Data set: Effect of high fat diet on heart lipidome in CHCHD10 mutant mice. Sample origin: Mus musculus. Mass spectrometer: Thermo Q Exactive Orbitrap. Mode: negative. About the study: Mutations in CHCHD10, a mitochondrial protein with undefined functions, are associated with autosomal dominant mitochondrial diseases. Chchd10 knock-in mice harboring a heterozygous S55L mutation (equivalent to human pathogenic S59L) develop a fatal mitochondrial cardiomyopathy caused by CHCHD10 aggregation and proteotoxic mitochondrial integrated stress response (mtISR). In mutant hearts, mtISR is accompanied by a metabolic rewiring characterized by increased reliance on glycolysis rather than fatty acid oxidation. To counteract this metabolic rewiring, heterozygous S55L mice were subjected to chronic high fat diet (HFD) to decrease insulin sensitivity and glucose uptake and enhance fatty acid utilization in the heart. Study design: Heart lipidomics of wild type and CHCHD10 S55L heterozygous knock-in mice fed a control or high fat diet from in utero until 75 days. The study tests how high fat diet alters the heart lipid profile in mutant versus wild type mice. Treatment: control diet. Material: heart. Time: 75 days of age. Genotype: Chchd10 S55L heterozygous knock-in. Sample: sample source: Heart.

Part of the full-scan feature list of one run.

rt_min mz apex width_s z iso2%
13.98 856.4962 7.1e5 12 1 10
14.00 839.5060 1.5e6 12 1 12
14.10 806.4983 1.1e6 14 1 -
14.14 745.5505 1.8e6 13 1 12
14.20 942.5478 1.9e6 13 1 16
14.20 891.5507 1.0e6 13 1 16
14.20 1010.5354 6.0e5 13 1 16
14.22 874.5605 1.4e7 13 1 16
14.24 832.5139 1.3e6 15 - -
14.38 857.5187 2.9e7 12 1 15
14.38 925.5063 2.3e6 12 1 15
14.38 824.5451 1.0e6 19 1 -
14.38 942.4954 8.4e5 13 1 17
14.38 993.4934 6.2e5 12 1 20
14.43 810.5082 6.4e5 12 1 15
14.51 883.5343 2.3e7 13 1 17
14.51 968.5118 6.6e5 14 1 16
14.53 951.5218 2.0e6 14 1 19
14.53 821.5343 8.5e5 11 1 16
14.55 760.4924 2.3e6 13 1 15
14.61 774.5294 1.7e6 14 1 12
14.75 782.4982 6.2e5 13 1 14
14.77 833.5190 9.9e6 12 1 13
14.77 901.5065 8.2e5 12 1 15
14.83 800.5451 4.6e6 19 1 14
14.89 850.5606 1.6e7 13 1 16
14.90 918.5477 1.7e6 14 1 19
14.90 867.5504 1.0e6 14 1 -
14.90 808.5137 9.1e5 15 1 17
14.92 859.5340 1.0e7 13 1 16
14.92 927.5221 8.0e5 13 1 17
15.02 876.5762 8.6e5 14 1 15
15.06 824.5454 1.9e6 13 1 -
15.08 786.5083 8.9e6 13 1 14
15.08 854.4958 1.1e6 13 1 16
15.12 733.5508 8.5e5 13 1 12
15.16 758.4982 1.5e6 14 1 -
15.24 736.4925 2.2e6 13 1 12
15.29 784.5136 6.4e5 16 1 -
15.31 962.5353 7.5e5 20 1 -
15.33 826.5608 5.4e7 13 1 46
15.33 894.5478 3.8e6 16 1 -
15.33 843.5501 1.9e6 17 1 14
15.33 911.5367 5.6e5 17 1 41
15.35 816.5324 1.1e6 15 1 43
15.39 859.5340 5.6e6 14 1 16
15.39 896.5518 1.3e6 15 1 11
15.45 800.5452 2.9e6 14 1 14
15.47 745.5028 8.8e6 13 1 -
15.53 813.4909 7.0e5 13 1 22
15.55 885.5503 4.3e6 13 1 17
15.55 763.5610 8.7e5 12 1 14
15.59 747.5155 1.8e6 15 1 10
15.59 1195.7323 6.7e5 13 1 34
15.61 871.5345 4.0e6 12 1 15
15.61 771.5183 2.8e6 14 1 -
15.66 1179.7372 1.3e6 13 1 26
15.70 712.4926 2.4e6 13 1 11
15.72 830.4967 6.2e5 13 1 18
15.74 753.5418 1.2e7 14 1 11
15.74 762.5080 5.2e6 13 1 13
15.76 752.5358 7.6e5 13 - -
15.82 773.5337 1.5e7 13 1 11
15.82 841.5219 9.1e5 13 1 -
15.86 1221.7471 6.2e5 11 1 27
15.88 736.4927 1.3e6 13 1 -
15.92 1205.7524 8.6e5 15 1 29
15.96 747.5198 5.7e5 13 1 -
15.97 918.5478 3.0e6 15 1 25
15.97 868.5541 1.0e6 14 1 -
15.97 840.5322 9.9e5 14 - -
15.97 847.5344 8.4e5 12 1 17
15.97 986.5353 5.6e5 16 1 28
15.99 850.5604 5.1e7 13 1 21
16.03 867.5503 1.8e6 16 - -
16.05 740.5464 2.5e7 12 1 11
16.05 739.5408 1.6e6 10 - -
16.05 808.5348 1.0e6 13 1 -
16.05 1546.1064 6.5e5 10 1 45
16.13 876.5760 6.3e6 26 1 17
16.13 859.5341 4.7e6 12 1 17
16.15 909.5500 1.0e7 12 1 24
16.17 738.5083 1.2e7 12 1 11
16.19 806.4958 1.0e6 13 1 8
16.25 770.5130 5.2e6 12 1 16
16.25 885.5500 5.2e6 15 1 17
16.27 712.4926 1.1e6 13 1 10
16.34 750.5287 3.2e6 10 1 14
16.36 883.5385 6.8e5 15 1 -
16.38 815.5537 3.0e6 10 1 13
16.38 764.5557 2.0e6 10 1 13
16.38 737.5375 9.7e5 10 1 -
16.38 1450.1328 7.2e5 8 1 39
16.40 747.5661 4.0e7 12 1 11
16.42 687.5402 9.3e5 12 1 15
16.44 1537.0953 1.2e6 9 1 55
16.46 856.5106 2.9e6 10 1 12
16.50 834.5291 7.8e7 12 1 19
16.52 873.5494 9.4e5 10 1 20
16.54 782.6379 1.2e7 11 1 13
16.55 776.5448 1.1e7 11 1 12
16.57 894.5471 2.3e6 9 1 16
16.57 843.5492 1.2e6 11 1 -
16.57 878.5911 1.1e6 11 1 16
16.57 816.5316 1.1e6 10 1 44
16.59 826.5607 9.9e7 11 1 15
16.59 766.5390 1.0e6 10 1 -
16.59 848.5431 5.8e5 13 1 -
16.67 863.5548 1.1e6 14 - -
16.69 773.5817 2.4e6 11 1 13
16.71 885.5498 3.8e8 13 1 16
16.71 852.5761 2.3e7 14 1 14
16.71 953.5367 3.8e6 15 1 19
16.71 221.3902 1.0e6 13 - -
16.71 1544.0681 6.2e5 9 - -
16.78 762.5079 8.3e7 11 1 13
16.78 911.5654 4.1e6 11 1 19
16.78 1526.0221 9.2e5 9 1 51
16.80 830.4966 1.6e6 10 1 19
16.84 1552.0375 9.2e5 7 1 45
16.86 788.5239 7.0e7 11 1 14
16.86 746.5131 1.8e6 9 - -
16.86 856.5114 1.7e6 7 1 14
16.88 1520.0699 1.3e6 8 1 49
16.90 1546.0843 2.5e6 10 1 50
16.92 760.5143 7.2e5 14 1 -
16.94 819.5510 2.1e6 21 - -
16.94 1592.1252 7.6e5 7 1 -
16.96 1560.1213 1.3e7 8 1 43
16.96 834.5655 1.1e7 11 1 12
16.96 742.5376 3.8e6 10 1 14
16.96 870.5478 3.5e6 14 1 15
16.96 200.6424 8.9e5 11 - -
16.96 1365.9756 5.9e5 838 - -
16.98 802.5607 3.4e8 11 1 13
16.98 792.5324 2.8e6 14 1 42
16.99 721.5030 1.6e6 10 1 -
16.99 1568.0903 1.0e6 8 1 -
17.01 861.5497 6.6e7 11 1 16
17.01 810.5291 2.1e7 14 1 13
17.01 1586.1365 4.6e6 10 1 51
17.01 1505.0785 1.4e6 11 1 43
17.01 720.4978 6.7e5 13 - -
17.05 747.5184 4.9e7 14 1 12
17.05 820.5528 9.4e5 22 1 -
17.07 828.5763 1.3e8 13 1 14
17.07 768.5531 1.1e6 11 - -
17.07 769.5581 9.2e5 9 - -
17.09 836.5436 5.5e6 15 1 16
17.09 1531.0935 8.4e5 10 1 43
17.11 860.5804 1.2e6 13 - -
17.13 818.5477 1.3e6 14 - -
17.15 896.5638 2.4e6 14 1 15
17.15 845.5666 1.3e6 15 1 12
17.15 873.5496 9.0e5 11 1 18
17.15 814.5390 8.9e5 15 1 14
17.22 797.5345 1.3e6 10 1 15
17.24 749.5811 3.4e6 10 1 13
17.26 688.4926 2.5e6 10 1 13
17.26 1522.0846 8.0e5 15 1 58
17.26 1496.0699 7.6e5 8 1 46
17.26 722.5138 7.2e5 13 1 -
17.28 738.5085 8.8e7 9 1 12
17.28 836.5810 8.2e6 10 1 14
17.28 806.4958 2.6e6 10 1 -
17.28 878.5921 2.3e6 21 - -
17.28 1478.0227 1.5e6 7 1 39
17.32 786.5292 2.6e7 13 1 -
17.32 862.5970 1.7e6 10 1 15
17.32 1526.0359 6.2e5 7 1 57
17.34 852.5761 1.8e7 13 1 -
17.34 879.5956 1.2e6 22 - -
17.34 1504.0380 1.2e6 8 1 49
17.36 1572.1031 5.8e5 10 1 48
17.38 832.5114 1.9e6 13 1 -
17.38 1530.0545 8.5e5 8 1 49
17.38 744.5638 6.5e5 10 1 9
17.38 776.5204 6.4e5 10 1 -
17.40 764.5236 7.4e7 11 1 13
17.40 1548.0991 7.1e5 14 1 52
17.42 911.5655 8.2e6 10 1 17
17.43 797.6045 1.3e7 10 1 13
17.43 761.5820 9.4e5 10 1 6
17.45 887.5656 9.6e7 11 1 16
17.45 790.5359 3.2e6 23 1 12
17.45 848.5449 1.1e6 16 - -
17.45 796.5984 9.2e5 11 - -
17.47 955.5532 1.4e6 10 1 18
17.49 810.5654 1.1e7 10 1 14
17.49 1223.7629 2.5e6 11 1 29
17.49 849.5481 1.0e6 14 1 22
17.51 854.5902 6.2e6 23 1 14
17.53 790.5665 6.5e5 8 1 -
17.57 1207.7683 5.7e6 10 1 28
17.57 840.5763 3.5e6 9 1 16
17.57 816.5770 1.8e6 10 - -
17.59 899.5656 3.8e6 9 1 18
17.59 782.4955 2.6e6 10 1 12
17.59 1498.0853 5.7e5 8 1 47
17.61 1430.0223 1.9e6 8 1 41
17.63 714.5082 1.1e8 10 1 11
17.65 1462.0275 4.4e6 8 1 47
17.65 1456.0383 1.7e6 9 1 38
17.66 1494.0326 3.4e6 9 1 51
17.66 814.5009 2.6e6 14 1 15
17.66 1249.7785 6.8e5 10 1 27
17.68 746.5132 1.7e8 11 1 13
17.70 836.5447 2.4e7 13 1 15
17.70 776.5225 5.4e6 10 1 15
17.70 1488.0428 4.4e6 9 1 44
17.70 580.4947 3.6e6 9 1 9
17.70 597.4850 1.9e6 10 1 -
17.72 740.5242 8.7e7 13 1 12
17.72 1482.0525 1.0e6 9 1 43
17.72 1233.7834 9.5e5 13 1 39
17.74 808.5115 1.6e6 13 1 -
17.76 1520.0476 1.7e6 10 1 51
17.76 839.5554 7.4e5 15 - -
17.78 772.5287 7.5e7 10 1 14
17.78 812.5449 9.2e6 11 1 12
17.78 1514.0568 1.5e6 9 1 42
17.78 918.5868 9.4e5 9 1 22
17.78 1546.0622 6.7e5 8 1 65
17.82 812.5819 4.9e6 10 1 15
17.82 840.5164 1.7e6 9 1 -
17.86 838.5968 5.9e6 10 1 15
17.86 786.5658 4.6e6 9 1 -
17.86 875.5657 7.2e5 11 1 21
17.86 752.5236 5.6e5 8 1 -
17.88 816.5767 1.6e7 10 1 13
17.88 761.5337 1.0e6 10 1 14
17.89 842.5915 1.4e6 13 1 18
17.91 913.5813 1.7e7 10 1 18
17.91 854.5921 1.2e7 14 1 16
17.91 946.5794 2.3e6 14 1 20
17.91 904.6079 9.6e5 11 1 19
17.91 896.5885 7.0e5 14 1 -
17.97 878.5924 1.0e8 10 1 18
17.97 895.5816 1.3e6 14 - -
17.97 868.5641 1.3e6 11 1 41
17.97 955.5532 1.0e6 13 1 22
17.97 1582.1201 7.0e5 10 1 52
17.97 799.5492 5.8e5 11 - -
17.99 887.5654 7.4e7 10 1 15
17.99 764.5238 3.7e7 11 1 -
17.99 832.5128 8.6e5 13 1 -
17.99 882.6067 7.6e5 11 1 -
17.99 1598.1151 6.3e5 9 1 -
18.01 922.5808 1.1e6 13 1 20
18.01 673.4809 6.1e5 13 1 -
18.03 709.5521 2.3e7 10 1 10
18.03 774.5442 1.1e7 10 1 13
18.05 708.5461 1.6e6 10 - -
18.07 790.5392 2.4e7 12 1 15
18.07 777.5383 6.2e5 9 - -
18.09 793.5493 7.8e5 12 - -
18.09 858.5275 7.7e5 10 1 -
18.11 766.5359 7.4e6 17 1 14
18.12 836.5816 4.5e6 9 1 -
18.12 788.5813 2.3e6 9 1 8
18.14 790.5016 1.9e6 8 1 12
18.14 814.5963 8.4e5 10 1 -
18.16 722.5135 7.3e7 10 1 12
18.16 752.5235 6.1e6 9 1 12
18.16 1446.0338 9.8e5 6 1 43
18.18 838.5600 1.3e7 11 1 14
18.18 1456.0750 1.4e6 7 1 40
18.18 728.5239 7.9e5 10 - -
18.18 1472.0477 6.8e5 9 1 59
18.20 846.5476 1.5e6 9 1 22
18.20 894.5865 7.6e5 9 - -
18.20 672.4978 5.9e5 10 1 -
18.22 778.5609 7.1e7 9 1 12
18.22 862.5600 1.1e6 10 - -
18.22 760.5285 1.1e6 10 1 12
18.22 816.5188 9.1e5 13 1 15
18.22 1512.1212 8.0e5 7 1 48
18.24 748.5289 5.3e7 10 1 12
18.24 1482.0902 2.1e6 8 1 37
18.24 795.5501 1.4e6 13 1 -
18.24 768.5321 7.9e5 7 1 46
18.24 718.5391 7.7e5 9 1 21
18.26 863.5654 2.7e7 10 1 14
18.26 1538.1360 2.6e6 8 1 48
18.26 1508.1059 1.8e6 8 1 62
18.26 842.5934 1.1e6 11 1 -
18.26 901.5814 6.2e5 14 - -
18.28 565.5097 3.3e6 16 1 27
18.28 821.5664 1.8e6 13 1 -
18.28 643.5261 1.6e6 16 1 10
18.30 804.5766 2.5e8 11 1 14
18.30 775.5977 1.5e7 11 1 15
18.30 872.5624 3.0e6 11 1 16
18.30 794.5470 2.4e6 9 - -
18.30 1279.0679 1.1e6 9 1 30
18.30 201.1466 6.6e5 9 - -
18.32 575.5385 5.4e7 10 1 8
18.32 1564.1527 5.5e6 9 1 50
18.32 529.5325 1.7e6 10 1 10
18.34 574.5323 3.7e6 10 - -
18.34 1535.1786 6.2e5 9 1 -
18.34 865.6152 5.5e5 11 - -
18.35 744.5542 2.5e6 11 1 12
18.35 1590.1676 1.3e6 10 1 57
18.35 1588.1483 6.0e5 7 1 -
18.37 854.5919 2.4e8 9 1 16
18.37 922.5796 3.1e6 9 1 16
18.37 844.5632 2.3e6 10 1 46
18.37 913.5815 1.4e6 14 1 23
18.37 553.4952 5.7e5 9 1 -
18.37 213.6506 5.5e5 9 - -
18.39 794.5730 1.3e6 7 1 13
18.41 838.5978 2.2e6 10 1 -
18.41 864.6113 8.3e5 10 - -
18.43 880.6072 1.4e7 10 1 15
18.43 871.5831 1.9e6 13 - -
18.45 728.5241 5.2e6 10 1 15
18.45 1321.0797 1.8e6 7 1 37
18.47 766.5399 8.9e6 13 1 10
18.47 592.5288 8.1e6 8 1 8
18.47 889.5814 4.0e6 13 1 15
18.47 1550.1155 2.5e6 8 1 52
18.47 870.5855 1.5e6 8 - -
18.47 591.5232 6.5e5 7 - -
18.47 977.6240 5.5e5 6 1 -
18.49 698.5133 1.4e7 10 1 11
18.49 816.5546 4.2e6 10 1 16
18.49 853.5352 8.1e5 7 - -
18.51 790.5398 3.8e8 10 1 14
18.51 750.5447 1.3e7 9 1 12
18.51 1582.0849 9.5e6 7 1 57
18.51 801.6128 7.1e6 9 1 12
18.51 760.5294 3.1e6 10 1 25
18.51 1490.0592 1.1e6 7 1 61
18.51 1542.0893 7.7e5 7 1 54
18.53 858.5266 4.7e6 8 1 14
18.53 776.5573 3.5e6 24 1 -
18.56 788.5457 1.3e7 9 1 -
18.56 724.5294 7.6e6 10 1 12
18.58 1576.1324 7.8e6 9 1 53
18.60 858.6145 1.4e6 14 1 -
18.60 1590.1687 6.6e5 10 1 -
18.66 830.5926 6.6e8 11 1 15
18.66 770.5697 6.3e6 9 1 15
18.66 820.5640 5.2e6 13 1 38
18.66 207.6505 1.6e6 10 - -
18.66 829.9804 6.6e5 8 1 -
18.68 847.5813 3.6e6 15 1 13
18.68 207.9012 7.7e5 10 - -
18.68 736.5329 7.3e5 9 1 -
18.68 874.5812 6.1e5 11 1 -
18.70 898.5798 5.8e6 15 1 -
18.70 892.6109 1.1e6 10 1 -
18.74 1534.1211 3.1e6 9 1 47
18.74 700.5287 1.1e6 11 1 -
18.74 1277.8118 8.8e5 10 1 36
18.74 800.5600 7.7e5 8 - -
18.76 748.5290 4.8e7 10 1 -
18.76 778.5377 1.3e6 9 1 -
18.77 690.5083 1.8e6 9 1 -
18.77 1560.1380 5.8e5 6 1 60
18.79 726.5452 1.4e6 9 1 11
18.79 816.5177 7.6e5 8 1 -
18.79 754.5418 6.5e5 10 1 -
18.81 774.5445 1.1e7 9 1 -
18.81 1261.8152 1.8e6 9 1 29
18.81 1502.1171 1.3e6 7 1 43
18.83 784.5115 9.2e5 9 1 17
18.83 868.6062 8.0e5 9 1 -
18.83 814.5596 7.1e5 20 1 -
18.85 716.5241 5.4e7 10 1 11
18.85 906.6234 2.8e6 9 1 20
18.85 1251.7946 1.9e6 9 1 31
18.85 1516.0744 8.8e5 7 1 50
18.87 1552.1320 3.5e6 10 1 54
18.87 1484.0697 3.2e6 9 1 57
18.87 829.5349 9.0e5 13 - -
18.89 840.6121 2.3e6 11 1 -
18.93 766.5398 4.0e8 10 1 13
18.93 880.6076 2.8e7 10 1 18
18.93 1534.0852 1.4e7 8 1 54
18.93 1235.7995 3.9e6 10 1 29
18.93 1511.0878 1.8e6 9 1 16
18.93 736.5305 1.3e6 10 1 11
18.93 777.6106 9.2e5 11 1 -
18.95 792.5544 2.2e7 11 1 15
18.95 834.5276 4.8e6 15 1 15
18.95 1560.0975 1.6e6 9 1 52
18.97 1578.1473 2.9e6 9 1 60
18.97 915.5977 1.6e6 10 1 19
19.00 856.6077 6.7e7 10 1 16
19.00 762.5688 2.0e6 10 1 -
19.00 796.5855 7.2e5 7 1 -
19.04 924.5955 1.6e6 9 1 16
19.04 873.5991 8.8e5 9 1 19
19.04 846.5782 7.9e5 10 - -
19.06 818.5926 9.8e6 9 1 13
19.06 788.5808 6.5e6 9 1 -
19.06 789.6139 2.4e6 8 1 16
19.06 838.5972 8.2e5 9 1 -
